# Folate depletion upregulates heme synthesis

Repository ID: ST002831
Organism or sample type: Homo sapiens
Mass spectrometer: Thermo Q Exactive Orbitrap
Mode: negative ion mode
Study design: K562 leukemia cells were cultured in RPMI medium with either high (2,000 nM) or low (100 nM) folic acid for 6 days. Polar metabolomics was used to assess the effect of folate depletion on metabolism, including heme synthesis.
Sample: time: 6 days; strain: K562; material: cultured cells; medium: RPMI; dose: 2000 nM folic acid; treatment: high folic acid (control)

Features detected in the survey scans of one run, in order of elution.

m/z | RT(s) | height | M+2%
128.011 | 402 | 4.5e5 | -
343.031 | 402 | 4.4e5 | -
180.975 | 402 | 4.1e5 | -
136.988 | 402 | 4.0e5 | -
103.004 | 402 | 3.7e5 | -
274.056 | 402 | 3.2e5 | -
256.046 | 402 | 3.0e5 | -
370.041 | 402 | 2.9e5 | -
303.035 | 402 | 2.6e5 | -
146.009 | 402 | 2.6e5 | -
71.014 | 402 | 2.5e5 | -
152.983 | 402 | 2.3e5 | -
202.036 | 402 | 2.3e5 | -
245.030 | 402 | 2.1e5 | -
152.035 | 402 | 2.1e5 | -
304.067 | 402 | 2.0e5 | -
332.062 | 402 | 1.9e5 | -
321.046 | 402 | 1.9e5 | -
258.025 | 402 | 1.7e5 | -
601.035 | 402 | 1.7e5 | -
334.041 | 402 | 1.5e5 | -
286.057 | 402 | 1.5e5 | -
398.113 | 402 | 1.4e5 | -
460.073 | 402 | 1.3e5 | -
383.043 | 402 | 1.3e5 | -
392.083 | 402 | 1.3e5 | -
273.025 | 402 | 1.2e5 | -
331.049 | 402 | 1.2e5 | -
342.083 | 402 | 1.1e5 | -
249.025 | 402 | 1.1e5 | -
444.078 | 402 | 9.3e4 | -
288.036 | 402 | 8.7e4 | -
309.036 | 404 | 6.1e5 | -
607.053 | 404 | 2.9e5 | -
373.054 | 404 | 2.1e5 | -
253.046 | 405 | 6.1e5 | -
155.005 | 405 | 5.9e5 | -
187.041 | 405 | 3.7e5 | -
151.999 | 405 | 3.4e5 | -
131.035 | 405 | 3.1e5 | -
228.051 | 405 | 2.7e5 | -
305.051 | 405 | 2.3e5 | -
115.076 | 405 | 2.0e5 | -
102.020 | 405 | 1.8e5 | -
340.067 | 405 | 1.8e5 | -
96.993 | 405 | 1.7e5 | -
113.024 | 405 | 1.6e5 | -
271.007 | 405 | 1.5e5 | -
350.073 | 405 | 1.4e5 | -
399.057 | 405 | 1.3e5 | -
230.067 | 405 | 1.1e5 | -
285.042 | 405 | 1.0e5 | -
235.046 | 405 | 1.0e5 | -
257.041 | 405 | 1.0e5 | -
361.089 | 405 | 1.0e5 | -
419.021 | 405 | 9.8e4 | -
224.020 | 405 | 9.1e4 | -
286.981 | 405 | 8.6e4 | -
259.075 | 405 | 8.5e4 | -
251.067 | 405 | 8.4e4 | -
125.996 | 407 | 7.2e5 | -
247.046 | 407 | 5.4e5 | -
347.062 | 407 | 3.3e5 | -
208.054 | 407 | 2.9e5 | -
345.046 | 407 | 2.7e5 | -
247.009 | 407 | 2.1e5 | -
124.004 | 407 | 2.0e5 | -
88.004 | 407 | 1.8e5 | -
175.025 | 407 | 1.7e5 | -
155.046 | 407 | 1.7e5 | -
237.061 | 407 | 1.5e5 | -
348.057 | 407 | 1.4e5 | -
257.030 | 407 | 1.0e5 | -
241.046 | 407 | 8.7e4 | -
234.033 | 407 | 8.0e4 | -
145.014 | 409 | 3.4e5 | -
173.026 | 409 | 2.4e5 | -
141.007 | 409 | 2.3e5 | -
346.041 | 409 | 1.9e5 | -
360.057 | 409 | 1.8e5 | -
255.062 | 409 | 1.5e5 | -
112.040 | 409 | 1.1e5 | -
317.062 | 409 | 1.1e5 | -
254.049 | 409 | 9.3e4 | -
240.015 | 410 | 1.5e5 | -
171.041 | 411 | 3.6e5 | -
189.040 | 411 | 1.7e5 | -
270.030 | 411 | 1.3e5 | -
120.012 | 411 | 8.0e4 | -
287.041 | 413 | 8.1e5 | -
315.036 | 413 | 6.6e5 | -
271.026 | 413 | 6.0e5 | -
72.993 | 413 | 4.2e5 | -
147.030 | 413 | 3.0e5 | -
181.014 | 413 | 2.5e5 | -
245.011 | 413 | 1.7e5 | -
343.078 | 413 | 1.6e5 | -
223.046 | 413 | 1.6e5 | -
288.036 | 413 | 1.5e5 | -
88.040 | 413 | 1.3e5 | -
